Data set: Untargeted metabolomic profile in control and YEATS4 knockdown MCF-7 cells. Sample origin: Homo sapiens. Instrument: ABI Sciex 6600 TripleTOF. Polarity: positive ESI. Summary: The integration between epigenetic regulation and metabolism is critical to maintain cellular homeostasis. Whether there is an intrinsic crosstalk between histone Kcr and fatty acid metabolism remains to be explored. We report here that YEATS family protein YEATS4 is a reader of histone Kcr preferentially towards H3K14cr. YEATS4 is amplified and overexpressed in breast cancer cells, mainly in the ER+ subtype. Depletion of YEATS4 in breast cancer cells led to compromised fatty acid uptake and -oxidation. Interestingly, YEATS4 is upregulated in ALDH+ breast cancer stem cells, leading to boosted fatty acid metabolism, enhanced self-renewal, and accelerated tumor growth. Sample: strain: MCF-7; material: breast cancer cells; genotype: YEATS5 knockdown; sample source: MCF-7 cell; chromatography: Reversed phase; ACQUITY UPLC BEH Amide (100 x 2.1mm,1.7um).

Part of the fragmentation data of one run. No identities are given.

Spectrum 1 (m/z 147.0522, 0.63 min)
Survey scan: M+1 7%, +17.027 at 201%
40.0465	21
41.0424	25
44.0515	25
44.9807	50
58.9973	50
61.0123	100
64.9274	100
72.0021	25
84.0496	25
85.0135	25
86.1015	25
87.0312	75
88.0358	25
89.0050	25
91.0599	50
92.0523	50
94.0464	25
104.0550	25
105.0350	25
119.0625	50
130.0468	25
133.9656	25

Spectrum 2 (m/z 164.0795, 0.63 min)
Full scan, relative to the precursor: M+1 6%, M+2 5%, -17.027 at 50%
56.0503	63
61.0123	100
87.0286	8
88.0424	6
104.0550	6

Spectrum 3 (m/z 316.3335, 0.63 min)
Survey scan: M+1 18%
43.0545	7
57.0713	29
70.0667	14
71.0868	26
85.1042	16
88.0780	47
106.0891	99
316.3330	100

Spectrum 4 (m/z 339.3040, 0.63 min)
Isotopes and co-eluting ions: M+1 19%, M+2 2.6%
41.0397	11
43.0545	14
55.0552	45
57.0352	36
67.0553	43
69.0715	100
71.0880	20
79.0561	14
81.0718	48
83.0873	85
85.1029	9
93.0717	28
95.0878	61
97.1047	47
107.0888	19
109.1052	25
111.1196	11
121.1061	29
123.1188	9
135.1213	22
149.1373	9
339.3015	20

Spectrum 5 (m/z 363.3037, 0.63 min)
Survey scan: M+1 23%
55.0542	26
57.0374	24
67.0553	77
69.0715	83
71.0880	11
79.0548	30
81.0718	100
83.0860	40
91.0558	17
93.0704	47
95.0851	90
97.1019	40
107.0888	32
109.1037	65
111.1211	14
121.1045	49
123.1203	18
131.0890	17
135.1181	37
163.1547	12
339.2963	26
363.3026	68

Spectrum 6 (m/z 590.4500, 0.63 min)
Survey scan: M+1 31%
71.0868	26
85.1016	15
87.0470	12
89.0620	80
121.0690	7
127.1527	11
131.0745	9
133.0902	100
165.0956	17
177.1165	56
191.1127	8
209.1222	11
221.1447	15
247.2176	17
253.1527	7
265.1768	8
291.2408	53
335.2726	19
359.2210	7
447.2723	42
573.4244	89
590.4497	41

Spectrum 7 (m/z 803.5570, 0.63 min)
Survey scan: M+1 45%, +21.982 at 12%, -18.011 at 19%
133.0919	6
177.1165	4
291.2408	8
293.2397	9
311.2495	10
335.2700	4
339.3067	100
385.2882	81
447.2783	7
475.3071	6
573.4244	14
590.4565	10
785.5519	9
803.5564	37

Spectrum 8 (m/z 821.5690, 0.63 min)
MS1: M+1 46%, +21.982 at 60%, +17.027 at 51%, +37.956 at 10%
339.3041	100
385.2910	53
821.5635	18

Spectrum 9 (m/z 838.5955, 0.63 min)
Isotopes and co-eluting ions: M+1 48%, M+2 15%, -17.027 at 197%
339.3041	100
385.2882	75

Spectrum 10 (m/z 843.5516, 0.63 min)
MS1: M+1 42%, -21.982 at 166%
339.3041	21
340.3093	1
359.2690	1
361.2883	6
385.2882	22
387.3046	1
389.3152	1
390.3196	1
407.2729	2
459.2672	12
505.2517	25
507.2534	1
825.5441	1
843.5496	100

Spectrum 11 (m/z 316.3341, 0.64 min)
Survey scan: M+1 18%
43.0554	4
57.0724	19
70.0656	11
71.0892	25
85.1042	16
88.0793	32
106.0905	88
316.3355	100

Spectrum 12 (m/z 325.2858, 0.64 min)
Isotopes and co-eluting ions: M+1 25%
55.0563	6
57.0703	14
67.0576	12
69.0704	36
70.0679	6
71.0904	7
81.0706	14
83.0886	17
85.1068	5
88.0793	6
93.0704	5
95.0892	16
97.1019	12
106.0876	41
109.1052	14
121.1030	8
135.1181	21
316.3330	100
325.2813	6

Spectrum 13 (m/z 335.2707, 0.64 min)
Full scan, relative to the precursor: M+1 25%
41.0379	15
43.0554	15
55.0532	23
57.0342	39
67.0553	83
69.0715	31
79.0586	43
80.0413	15
81.0718	90
83.0899	31
91.0612	31
93.0717	100
95.0864	77
97.1075	15
105.0696	15
107.0902	31
109.1052	39
119.0901	15
121.1045	39
123.1250	15
131.0922	31
135.1230	23

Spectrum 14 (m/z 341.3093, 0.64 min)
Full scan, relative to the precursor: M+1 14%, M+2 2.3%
41.0379	27
43.0554	27
55.0532	40
57.0703	40
58.0383	27
67.0611	27
69.0727	91
70.0773	27
71.0868	27
79.0611	40
81.0744	40
83.0886	100
84.0895	40
93.0717	54
95.0864	90
96.0895	40
97.1033	89
107.0510	67
109.1066	40
110.1086	54
121.1030	40
122.1072	54

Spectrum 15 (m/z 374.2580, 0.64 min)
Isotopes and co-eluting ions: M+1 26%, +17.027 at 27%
57.0713	4
67.0588	1
68.0626	1
69.0704	1
71.0892	2
81.0744	1
83.0886	1
85.0705	1
92.0590	1
97.0991	1
106.0746	1
109.1052	2
163.1152	2
206.1938	2
207.1292	3
273.1706	2
290.1937	6
291.1880	10
300.1751	3
316.2205	2
356.2492	3
374.2568	100

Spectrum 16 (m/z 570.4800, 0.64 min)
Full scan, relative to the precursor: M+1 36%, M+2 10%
45.0354	10
89.0607	95
133.0886	95
177.1183	57
221.1489	12
265.1791	10
271.2692	17
283.1836	12
315.2940	6
327.2105	11
371.2423	100
374.2595	16
553.4530	11
570.4767	11

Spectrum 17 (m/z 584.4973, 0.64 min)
45.0382	8
71.0904	8
73.0674	8
85.0990	12
89.0620	75
97.1061	8
99.1217	12
111.1300	8
113.1375	8
117.0970	8
127.1511	8
133.0902	100
141.1649	8
177.1165	58
221.1489	12
239.1485	8
285.2900	15
329.3163	19
371.2342	80
567.4731	71
570.4734	12
584.5023	28

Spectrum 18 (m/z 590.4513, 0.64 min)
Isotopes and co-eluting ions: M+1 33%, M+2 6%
45.0344	8
71.0880	21
85.1029	16
87.0470	14
89.0620	69
121.0659	7
127.1495	10
131.0745	8
133.0886	87
165.0938	14
177.1183	45
209.1283	8
221.1447	16
247.2154	15
255.1691	8
265.1722	7
291.2432	62
317.2560	9
335.2700	18
447.2753	31
573.4244	100
590.4565	38

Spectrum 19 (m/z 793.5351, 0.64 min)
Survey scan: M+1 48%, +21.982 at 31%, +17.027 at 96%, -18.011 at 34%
133.0886	5
291.2408	8
311.2718	100
339.2963	7
340.3067	5
385.2910	39
447.2723	4
573.4210	10
590.4497	9

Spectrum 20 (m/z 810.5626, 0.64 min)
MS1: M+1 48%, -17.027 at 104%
311.2693	100
385.2882	63

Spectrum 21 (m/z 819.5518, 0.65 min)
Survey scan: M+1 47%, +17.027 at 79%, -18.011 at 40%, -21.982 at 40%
269.2384	4
293.2445	4
311.2718	62
337.2827	78
338.2875	4
339.3041	22
361.2963	6
365.3197	4
383.2689	7
385.2965	96
387.3046	4
431.2321	4
457.2515	4
459.2612	4
481.2543	7
509.2748	7
647.5289	10
801.5339	12
810.5352	4
819.5506	100

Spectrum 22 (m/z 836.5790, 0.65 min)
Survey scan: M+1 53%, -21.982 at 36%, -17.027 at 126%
335.2751	4
337.2853	100
339.3015	5
385.2882	54
387.3046	4
647.5217	5
819.5385	14

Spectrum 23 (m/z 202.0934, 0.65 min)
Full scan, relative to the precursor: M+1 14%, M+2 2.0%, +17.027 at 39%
55.0198	5
58.0662	5
59.0178	5
67.0542	10
69.9151	5
82.0338	5
84.0844	5
89.9835	5
97.9916	5
102.0889	5
115.0605	26
116.0531	5
117.0636	10
130.0644	10
132.0885	10
142.0713	26
143.0782	49
144.0498	26
145.0602	50
158.1123	10
160.0835	100
170.0658	26

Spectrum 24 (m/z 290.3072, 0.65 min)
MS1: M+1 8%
57.0703	28
58.0747	5
70.0667	15
71.0856	15
85.1029	13
88.0780	45
89.0832	5
106.0891	79
107.0917	7
108.0946	5
288.3030	100

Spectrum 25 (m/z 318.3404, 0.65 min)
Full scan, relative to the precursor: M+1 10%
55.0604	7
57.0756	10
67.0565	17
69.0692	39
70.0667	10
71.0856	21
79.0573	10
81.0718	29
83.0873	43
85.1055	10
88.0780	39
89.0779	14
93.0717	34
95.0878	38
97.1047	17
106.0876	18
107.0917	26
109.1037	14
121.1045	10
123.1203	10
311.2693	14
318.3408	100

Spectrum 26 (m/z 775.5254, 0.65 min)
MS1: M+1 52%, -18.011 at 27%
129.0582	5
293.2397	6
311.2718	100
318.3333	6
339.3015	81
385.2854	38
757.5248	11
775.5318	25

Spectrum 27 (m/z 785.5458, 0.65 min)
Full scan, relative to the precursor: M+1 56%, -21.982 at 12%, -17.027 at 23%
93.0704	1
155.0192	1
211.0451	1
213.1696	1
215.1914	1
285.2520	4
286.2545	3
293.2445	3
296.2629	1
311.2668	14
312.2693	1
339.3092	11
341.3133	1
349.2887	1
360.2659	1
363.3052	2
385.2882	10
386.2874	3
447.2188	3
475.2366	3
775.5240	4
785.5439	100

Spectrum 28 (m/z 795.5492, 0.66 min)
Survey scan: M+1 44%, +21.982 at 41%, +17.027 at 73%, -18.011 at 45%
72.9389	5
129.0614	5
155.0157	5
173.0293	5
211.0430	5
269.2361	7
293.2300	7
311.2718	44
312.2767	12
313.2809	55
339.2989	29
359.2769	17
385.2882	46
386.2874	12
387.2990	30
457.2575	12
459.2702	12
623.5267	17
759.5297	9
777.5448	13
785.5558	59
795.5450	100

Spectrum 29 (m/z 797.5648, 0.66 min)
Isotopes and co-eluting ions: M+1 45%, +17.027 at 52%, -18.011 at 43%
129.0582	5
269.2453	5
311.2693	20
312.2767	7
313.2908	29
314.2891	5
337.2904	5
338.2926	5
339.3066	27
340.3144	5
341.3029	7
359.2636	5
361.2856	16
363.3025	10
385.2937	12
386.2930	5
387.3101	12
389.3151	5
457.2545	5
459.2732	60
795.5370	26
797.5639	100

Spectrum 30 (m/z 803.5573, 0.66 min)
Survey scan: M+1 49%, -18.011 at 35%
293.2397	8
311.2469	7
339.3015	100
385.2882	38
475.2948	7
785.5400	15
797.5679	6
803.5563	35

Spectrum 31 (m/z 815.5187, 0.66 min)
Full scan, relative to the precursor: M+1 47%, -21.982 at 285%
129.0550	4
269.2430	4
293.2300	4
311.2693	4
313.2809	9
315.2965	6
337.2827	9
339.2989	87
340.3066	19
361.2909	9
362.2933	9
363.3079	6
364.3131	6
385.2799	21
388.3064	6
389.3207	9
431.2292	28
505.2612	48
762.5422	6
785.5637	11
803.5563	27
815.5121	100

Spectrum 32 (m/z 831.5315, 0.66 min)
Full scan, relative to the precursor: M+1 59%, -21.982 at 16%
133.1016	2
155.0244	2
217.0136	2
269.2361	3
293.2493	2
311.2718	2
337.2852	4
339.2937	2
367.3478	2
385.2827	2
388.2926	2
431.2350	2
447.2188	2
493.2939	2
505.2643	4
521.2149	4
575.3138	2
613.2660	2
797.5163	2
815.5081	10
828.9637	2
831.5229	100

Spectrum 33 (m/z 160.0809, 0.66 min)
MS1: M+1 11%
56.0545	20
61.0233	10
65.0542	9
65.8923	9
80.0589	10
84.0857	40
86.0376	10
95.8678	9
99.9855	9
101.1355	9
102.9256	9
104.0622	9
105.0840	9
106.0008	9
116.0500	20
117.0636	20
130.0676	10
131.0439	10
143.0429	10
144.0498	100
145.0636	40
146.0878	10

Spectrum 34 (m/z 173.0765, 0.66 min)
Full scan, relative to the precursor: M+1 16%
67.0542	9
68.0580	6
89.0408	5
103.0339	5
104.0521	5
116.0546	11
118.0678	5
128.0528	14
143.0647	5
145.0788	42
171.0606	100
173.0792	15

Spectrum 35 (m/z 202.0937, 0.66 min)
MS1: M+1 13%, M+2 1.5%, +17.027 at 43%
59.0167	4
84.0818	4
86.0637	4
115.0545	11
116.0682	4
117.0651	11
130.0708	4
132.0481	11
142.0697	11
143.0798	34
144.0464	19
145.0568	38
157.0837	4
158.0611	7
160.0835	100
170.0639	18
171.0587	4

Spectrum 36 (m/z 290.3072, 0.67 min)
57.0713	19
70.0667	20
71.0880	12
85.1042	8
88.0780	17
89.0806	5
106.0905	50
107.0931	8
108.0931	6
288.3006	100
290.3062	21

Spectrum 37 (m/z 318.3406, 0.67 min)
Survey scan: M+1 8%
42.0351	3
43.0176	3
44.0477	3
57.0692	8
58.0726	5
62.9998	3
70.0655	8
71.0856	8
72.0916	6
85.1029	3
86.1067	3
88.0766	15
89.0806	9
90.0835	5
106.0876	52
107.0917	23
108.0917	20
113.0628	3
220.1698	3
257.2747	3
290.3062	12
318.3408	100

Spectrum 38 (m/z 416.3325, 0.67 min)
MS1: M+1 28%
58.0308	19
67.0553	32
79.0548	32
81.0718	71
82.0669	25
84.0818	32
91.0545	25
93.0731	19
94.0655	19
95.0919	19
96.0812	19
105.0739	38
107.0888	25
109.1066	19
131.0890	32
198.1531	33
226.1530	25
238.1823	32
318.3383	34
358.2867	32
398.3121	32
416.3361	100

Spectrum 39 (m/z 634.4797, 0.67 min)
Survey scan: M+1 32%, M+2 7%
71.0868	14
85.1016	10
87.0456	10
89.0620	50
127.1511	10
131.0713	13
133.0886	84
165.0992	9
175.1004	8
177.1183	52
209.1222	7
211.1411	6
221.1468	15
247.2132	15
255.1713	6
265.1699	10
291.2456	61
309.1999	7
335.2699	17
491.3014	24
617.4529	100
634.4742	93

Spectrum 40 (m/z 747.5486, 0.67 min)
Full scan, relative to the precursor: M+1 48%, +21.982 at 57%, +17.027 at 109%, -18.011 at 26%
89.0620	7
133.0870	17
177.1202	7
247.2153	5
291.2432	10
311.2643	82
335.2802	7
337.2775	7
339.3040	100
491.3170	5
573.4412	5
575.5228	7
617.4704	38
634.4813	43
747.5589	34

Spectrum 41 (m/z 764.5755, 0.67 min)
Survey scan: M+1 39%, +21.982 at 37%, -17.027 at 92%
311.2668	91
313.2908	7
337.2904	8
339.3015	100
575.5195	4
711.5344	5
747.5627	4
764.5654	7

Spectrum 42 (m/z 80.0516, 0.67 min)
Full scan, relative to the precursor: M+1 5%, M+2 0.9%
51.0274	2
53.0406	30
78.0385	5
80.0526	100

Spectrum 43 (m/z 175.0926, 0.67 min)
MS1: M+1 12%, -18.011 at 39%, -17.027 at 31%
44.0515	4
53.0406	4
77.0423	8
80.0526	21
94.0709	4
104.0521	13
105.0350	6
118.0693	4
128.0512	6
130.0676	48
132.0465	100
157.0820	6
158.0699	4

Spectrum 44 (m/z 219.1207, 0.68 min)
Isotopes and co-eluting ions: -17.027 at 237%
88.0424	6
115.0560	7
117.0605	7
118.0693	4
130.0660	9
132.0837	30
142.0680	13
143.0748	15
144.0531	4
145.0551	12
159.0981	14
160.0817	100
170.0658	15
202.0935	9

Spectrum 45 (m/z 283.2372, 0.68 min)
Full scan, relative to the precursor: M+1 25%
43.0572	9
55.0563	13
57.0756	9
67.0576	13
69.0715	17
71.0856	9
81.0718	13
83.0527	13
87.0482	9
91.0545	9
93.0731	13
95.0878	9
97.1060	13
107.0888	13
114.9625	9
119.0517	100
120.0828	9
132.0869	9
159.0981	9
160.0817	21
170.0676	9
176.0780	9

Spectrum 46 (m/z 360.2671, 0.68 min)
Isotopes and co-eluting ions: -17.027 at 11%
45.0354	22
57.0703	22
58.0362	22
67.0530	22
79.0586	22
81.0718	22
87.0430	22
88.0766	86
89.0620	22
93.0717	22
94.0682	22
105.0753	34
106.0760	22
107.0888	22
109.1051	22
119.0916	22
129.0758	22
131.0906	22
144.0987	22
145.1059	45
150.1189	34
298.3177	100

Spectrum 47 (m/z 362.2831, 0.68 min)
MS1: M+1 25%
58.0287	45
67.0576	43
69.0692	21
70.0667	27
79.0586	61
81.0718	100
82.0695	19
91.0558	35
93.0731	34
94.0682	66
96.0839	19
105.0739	44
119.0870	34
120.0844	34
126.1325	41
131.0906	20
134.0990	20
166.1663	20
182.1265	34
222.1553	21
344.2743	45
362.2826	74

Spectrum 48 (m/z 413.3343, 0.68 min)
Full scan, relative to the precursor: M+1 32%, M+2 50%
69.0704	23
81.0718	23
95.0891	35
97.0645	23
105.0724	23
107.0844	23
109.1022	23
117.0742	23
121.1030	35
123.1219	35
133.0886	23
149.0772	100
155.0962	23
159.1194	23
163.1529	23
164.0841	23
180.1046	23
241.1695	23
294.2899	23
336.3026	23
362.2826	23
395.3193	23

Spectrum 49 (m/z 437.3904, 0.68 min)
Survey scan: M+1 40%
67.0565	11
79.0561	11
81.0743	11
93.0731	11
95.0864	17
105.0739	17
107.0902	11
109.1139	11
123.1187	11
135.1213	17
145.1008	11
171.1230	11
179.1516	11
276.2405	17
308.2640	17
367.3155	22
377.2807	57
384.3398	42
385.3185	100
402.3443	83
403.3315	34
420.3661	17

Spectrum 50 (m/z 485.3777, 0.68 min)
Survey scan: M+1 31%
102.0932	36
109.1037	2
184.1729	5
302.2116	8
485.3820	100

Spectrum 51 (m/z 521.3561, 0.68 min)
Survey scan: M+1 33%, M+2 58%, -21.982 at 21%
102.0917	4
302.2019	4
485.3789	100

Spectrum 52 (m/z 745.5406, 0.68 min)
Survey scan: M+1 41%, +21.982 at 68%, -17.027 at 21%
171.9679	2
187.1276	2
199.1177	2
199.7786	2
244.2149	2
262.1577	2
281.0685	2
283.2403	2
295.2864	2
311.2568	4
324.1518	2
335.2596	2
336.3052	4
337.2956	4
339.2963	2
384.2682	4
386.2791	4
413.3448	4
431.2379	4
441.3092	4
464.3076	4
745.5429	100

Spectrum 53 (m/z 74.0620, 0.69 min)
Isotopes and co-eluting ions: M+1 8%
41.0397	5
42.0351	100
42.7553	5
43.0065	5
44.0515	37
46.0664	48
56.0535	7
58.0308	32
59.0372	9
74.0618	24

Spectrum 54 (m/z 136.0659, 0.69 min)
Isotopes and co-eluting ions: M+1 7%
67.0312	8
92.0280	18
94.0409	8
119.0394	100
136.0655	35

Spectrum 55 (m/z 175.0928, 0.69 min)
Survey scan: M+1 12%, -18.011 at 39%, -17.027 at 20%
77.0373	7
92.0239	5
103.0582	4
104.0493	7
105.0393	5
118.0693	8
119.0364	14
130.0692	56
132.0481	100
136.0623	7
157.0749	7
158.0699	4

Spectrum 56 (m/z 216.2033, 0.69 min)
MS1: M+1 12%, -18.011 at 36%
41.0388	24
43.0554	21
44.0142	5
55.0552	100
57.0713	25
67.0553	18
69.0715	90
71.0868	10
79.0548	20
81.0705	32
83.0873	64
85.0666	6
86.0611	9
91.0572	5
93.0717	33
95.0878	23
97.1019	31
100.0769	9
107.0888	25
111.0840	11
121.1076	12
125.0993	6

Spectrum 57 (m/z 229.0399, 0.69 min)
55.0552	19
56.0598	5
57.0713	10
67.0565	23
68.0580	5
69.0727	10
70.0726	5
71.0513	5
79.0598	5
81.0718	13
82.0746	5
83.0873	13
95.0864	8
96.0894	8
97.1047	15
107.0902	10
109.1022	8
139.0605	10
173.0533	8
183.0304	17
201.0500	20
229.0407	100

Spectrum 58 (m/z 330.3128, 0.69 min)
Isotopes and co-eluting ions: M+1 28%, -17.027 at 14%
56.0503	6
60.0457	18
72.0844	8
74.0618	100
98.9860	9
264.2804	5
270.2863	5
282.2950	13
330.3142	5

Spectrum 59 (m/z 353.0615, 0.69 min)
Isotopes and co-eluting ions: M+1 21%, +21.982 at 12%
69.0727	2
79.0561	2
81.0705	3
88.0806	2
95.0905	2
97.1005	2
105.0782	2
107.0858	2
109.1037	2
110.0658	2
125.0993	2
164.1075	2
255.0905	2
265.1607	2
270.2955	4
271.0817	6
272.0938	2
273.1008	4
289.0982	2
332.3248	8
335.1773	2
353.0626	100

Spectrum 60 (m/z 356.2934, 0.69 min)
55.0542	11
67.0553	34
69.0715	24
74.0255	56
81.0705	28
83.0886	25
95.0878	49
97.1047	14
105.0710	14
107.0858	14
109.1051	14
121.1030	14
206.1574	14
262.2646	31
272.2491	18
282.2927	18
290.2654	14
292.2778	33
310.2832	100
320.2694	18
338.2823	84
353.0600	56
